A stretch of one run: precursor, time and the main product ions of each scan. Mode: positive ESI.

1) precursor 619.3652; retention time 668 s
# m/z	intensidad
115.9704	126
160.0385	131
171.0344	133
270.8301	111
290.9731	102
447.2624	106
559.5221	109
573.3551	149
617.4364	104
619.3647	999

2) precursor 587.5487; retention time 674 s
# m/z	intensidad
185.0768	77
189.0188	90
275.1195	103
284.2647	78
286.9994	74
315.1896	74
352.8897	80
505.3160	75
530.3516	74
587.5465	999

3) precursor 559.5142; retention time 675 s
# m/z	intensidad
192.0939	109
226.9472	127
227.9588	122
309.9131	105
422.2454	101
436.9993	108
457.2666	120
515.3143	127
557.4358	133
559.5102	999

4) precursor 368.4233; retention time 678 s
# m/z	intensidad
128.0631	61
128.1486	63
134.0178	55
149.1381	85
183.1911	61
196.8709	51
296.2558	50
315.2032	52
324.3205	283
368.4226	999

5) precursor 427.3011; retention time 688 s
# m/z	intensidad
90.9764	225
190.9636	130
217.8956	126
226.9500	168
255.0593	157
261.1429	178
386.1786	151
425.2810	136
425.3561	210
427.3016	999

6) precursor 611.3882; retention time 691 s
# m/z	intensidad
107.9664	257
186.1199	186
226.9502	219
233.1793	151
278.8088	170
359.0752	158
380.2696	148
609.4184	280
609.7338	233
611.3852	999

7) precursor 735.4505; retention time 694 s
# m/z	intensidad
121.9824	144
184.0710	211
204.1326	152
243.9389	131
250.9178	159
257.1624	129
365.1486	140
373.1383	163
423.2644	142
735.4515	999

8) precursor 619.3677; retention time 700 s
# m/z	intensidad
124.0864	100
176.0620	96
218.9093	92
399.2430	92
400.7219	91
480.9742	100
486.0226	92
495.3089	140
521.4095	119
619.3664	999

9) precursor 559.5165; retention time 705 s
# m/z	intensidad
80.9481	255
90.9792	183
191.0288	168
236.9367	166
241.1009	171
368.0117	194
515.3245	242
516.3173	214
557.4506	206
559.5167	999

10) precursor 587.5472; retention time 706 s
# m/z	intensidad
196.8798	122
203.9968	124
216.9173	135
226.9524	340
302.8587	124
324.9066	144
336.8588	130
421.2227	124
543.4655	139
587.5510	999

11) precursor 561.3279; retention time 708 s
# m/z	intensidad
90.8679	147
158.9632	198
310.0358	147
373.3950	151
419.2371	142
463.7260	144
515.3136	282
559.3824	864
559.5206	999
561.3273	985

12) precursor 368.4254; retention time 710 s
# m/z	intensidad
109.1055	120
162.9974	97
184.1892	131
268.0967	96
281.0840	110
294.1329	99
324.3251	451
325.3299	164
365.4468	134
368.4250	999

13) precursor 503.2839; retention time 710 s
# m/z	intensidad
106.9515	123
140.9568	136
158.9771	138
184.8860	145
220.9563	151
371.1615	127
445.7478	180
457.2782	351
461.1979	149
503.2809	999

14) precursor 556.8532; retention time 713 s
# m/z	intensidad
115.0789	470
177.1233	470
216.9253	962
220.9928	463
226.9481	999
284.8153	536
288.9510	507
342.7617	470
362.9224	485
553.3492	940

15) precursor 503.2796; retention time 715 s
# m/z	intensidad
90.9788	172
134.0198	172
184.8887	213
198.9174	174
220.9814	155
457.2753	273
458.2821	211
501.3366	202
501.3510	195
503.2796	999

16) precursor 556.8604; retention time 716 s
# m/z	intensidad
135.0943	749
205.0990	708
218.9160	905
224.9290	728
226.9454	999
228.9717	718
309.1651	677
360.9664	728
553.3517	791
554.3748	749

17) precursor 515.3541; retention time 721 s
# m/z	intensidad
82.9471	122
109.1071	125
158.9654	165
173.0314	149
178.0485	158
283.2698	127
327.1189	222
363.7901	145
451.2774	151
515.3535	999

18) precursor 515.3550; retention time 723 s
# m/z	intensidad
158.9603	121
176.0681	96
189.0985	98
207.0235	131
240.8574	100
242.9164	101
274.2669	101
283.2617	108
469.3234	140
515.3557	999

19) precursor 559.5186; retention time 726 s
# m/z	intensidad
90.9736	114
120.9925	107
216.9196	103
226.9518	366
235.0772	108
246.9326	108
429.3074	108
495.7157	131
557.4232	128
559.5150	999

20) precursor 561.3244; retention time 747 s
# m/z	intensidad
176.0651	156
288.1558	156
300.9796	192
386.2345	131
515.3220	316
516.3233	183
537.7801	171
559.3791	999
559.5227	758
561.3287	517

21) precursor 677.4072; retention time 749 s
# m/z	intensidad
158.9641	152
208.9178	150
226.9488	188
243.9331	176
270.9775	212
311.2845	147
369.0340	159
542.4227	145
550.3823	169
677.4127	999

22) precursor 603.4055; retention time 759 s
# m/z	intensidad
90.9796	223
162.9973	205
192.9206	195
216.9214	183
265.9761	226
356.0655	199
402.8667	195
411.0229	186
601.4647	211
603.4087	999

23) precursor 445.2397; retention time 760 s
# m/z	intensidad
152.9128	131
158.9669	142
167.0728	147
187.1219	136
210.0565	149
381.3557	145
399.2337	450
399.3010	142
443.3375	244
445.2388	999

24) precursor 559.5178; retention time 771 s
# m/z	intensidad
107.9623	164
111.0471	176
135.0037	206
158.9645	467
224.1023	166
226.9566	447
457.2802	326
515.3195	271
516.3230	239
559.5139	999

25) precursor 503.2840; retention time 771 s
# m/z	intensidad
135.0235	141
184.8889	218
191.0855	133
195.0296	119
233.9205	103
312.3277	133
412.3082	109
457.2830	312
458.2864	169
503.2799	999

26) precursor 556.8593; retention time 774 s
# m/z	intensidad
90.9759	503
148.9640	593
158.9602	861
216.9251	999
270.9848	503
283.0000	471
299.3134	528
311.2923	487
491.0137	552
530.3348	536

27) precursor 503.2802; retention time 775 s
# m/z	intensidad
184.8888	156
190.0254	149
248.9973	166
252.8779	154
304.9749	156
399.2348	239
416.2225	166
437.1873	169
501.3871	232
503.2783	999

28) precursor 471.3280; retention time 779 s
# m/z	intensidad
90.9706	143
119.9991	116
162.0512	120
198.9989	129
208.8943	120
252.8704	129
267.0091	145
427.2607	209
469.3860	178
471.3284	999

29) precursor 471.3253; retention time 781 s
# m/z	intensidad
176.0630	130
223.9167	119
239.0917	139
245.1074	148
275.0890	112
333.7744	146
369.2239	148
425.2579	121
427.9677	152
471.3272	999

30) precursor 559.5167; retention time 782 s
# m/z	intensidad
90.9778	153
142.0488	130
148.9799	204
158.9643	189
184.8871	139
220.0377	160
226.9517	201
276.1989	109
515.3224	176
559.5160	999

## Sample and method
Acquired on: maXis
Run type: pooled QC
Method: C18 reverse phase, ESI positive, maXis impact HD
Data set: GF vs. SPF Mouse Duodenum
Accession: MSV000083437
